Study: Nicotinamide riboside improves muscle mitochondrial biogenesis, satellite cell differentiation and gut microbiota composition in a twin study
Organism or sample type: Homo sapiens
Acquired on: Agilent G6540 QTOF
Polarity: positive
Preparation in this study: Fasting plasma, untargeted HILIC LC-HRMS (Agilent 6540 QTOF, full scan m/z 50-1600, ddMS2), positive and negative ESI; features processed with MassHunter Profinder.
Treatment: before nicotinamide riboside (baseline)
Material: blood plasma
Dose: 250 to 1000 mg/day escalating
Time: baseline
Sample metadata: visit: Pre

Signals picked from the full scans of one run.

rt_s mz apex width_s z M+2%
54 170.154 4.5e2 4 - -
54 224.128 4.4e2 6 - -
54 533.442 4.4e2 7 - -
54 280.237 4.0e2 8 - -
55 139.123 1.8e3 9 - -
55 803.606 1.6e3 5 - -
55 870.547 1.4e3 10 1 -
55 833.650 1.3e3 5 - -
55 804.600 9.5e2 6 - -
55 122.081 9.1e2 8 - -
55 391.342 8.0e2 31 - -
55 835.662 7.2e2 7 1 -
55 622.406 6.9e2 5 - -
55 340.353 6.4e2 15 - -
55 462.321 5.3e2 7 - -
55 172.097 5.3e2 7 - -
55 734.624 5.2e2 3 - -
55 167.056 4.6e2 2 - -
55 601.472 4.1e2 6 - -
56 114.055 1.2e3 18 - -
56 849.625 7.3e2 6 - -
56 831.635 6.9e2 4 - -
56 453.341 6.4e2 6 - -
56 346.131 5.0e2 9 - -
56 251.185 4.8e2 4 - -
56 820.610 4.5e2 4 - -
56 182.081 4.1e2 3 - -
56 301.118 1.5e3 18 - -
56 415.323 1.3e3 4 - -
56 827.691 1.2e3 5 1 -
56 707.592 1.1e3 10 - -
56 145.097 1.1e3 2 - -
56 777.587 9.0e2 6 1 -
56 315.134 6.9e2 3 - -
56 629.501 4.3e2 7 - -
56 216.196 4.2e2 6 - -
57 773.650 2.0e3 6 1 -
57 771.635 1.4e3 4 1 -
57 594.376 1.0e3 5 - -
57 496.169 9.1e2 4 - -
57 229.143 7.1e2 3 - -
57 166.122 6.6e2 7 - -
57 289.293 6.3e2 16 - -
57 251.128 6.0e2 3 - -
57 111.091 5.8e2 5 - -
57 381.343 5.5e2 7 - -
57 385.350 5.1e2 12 - -
57 796.527 4.8e2 6 - -
57 142.098 4.2e2 4 - -
57 779.603 1.3e3 6 - -
57 226.180 1.2e3 15 - -
57 242.222 8.3e2 22 - -
57 825.676 7.5e2 5 - -
57 710.209 5.0e2 7 - -
57 672.527 4.9e2 6 - -
57 123.054 4.7e2 7 - -
57 422.348 3.8e2 15 - -
58 755.604 2.2e3 6 1 -
58 781.618 1.8e3 6 - -
58 342.182 1.5e3 4 - -
58 451.164 1.1e3 4 - -
58 744.598 8.6e2 5 - -
58 181.134 7.2e2 20 - -
58 364.143 6.7e2 13 - -
58 428.382 6.3e2 25 - -
58 790.577 6.3e2 4 - -
58 210.160 5.3e2 6 - -
58 823.622 5.3e2 4 - -
58 155.118 4.9e2 7 - -
58 319.283 4.5e2 7 - -
58 366.375 4.4e2 4 - -
59 745.617 1.7e3 5 1 29
59 384.347 1.7e3 19 - -
59 753.590 1.4e3 5 1 -
59 311.314 1.3e3 16 - -
59 337.143 8.3e2 16 - -
59 109.076 8.2e2 7 - -
59 266.223 7.6e2 19 - -
59 356.243 7.4e2 7 - -
59 792.591 6.1e2 4 - -
59 309.298 5.4e2 7 - -
59 358.093 4.6e2 7 - -
59 193.146 4.0e2 3 - -
59 365.341 3.9e2 6 - -
59 199.109 1.7e3 4 - -
59 751.572 1.7e3 4 1 -
59 743.605 1.7e3 4 - -
59 241.093 1.5e3 4 - -
59 391.284 8.6e2 20 - -
59 364.306 6.3e2 7 - -
59 171.149 4.6e2 13 - -
59 498.400 3.7e2 9 - -
60 116.070 1.8e3 2 - -
60 302.121 6.7e2 7 - -
60 342.267 5.4e2 4 - -
60 364.341 1.6e3 44 - -
60 678.563 8.6e2 4 - -
60 130.122 5.0e2 2 - -
60 713.559 4.1e2 5 - -
61 100.112 8.5e2 4 - -
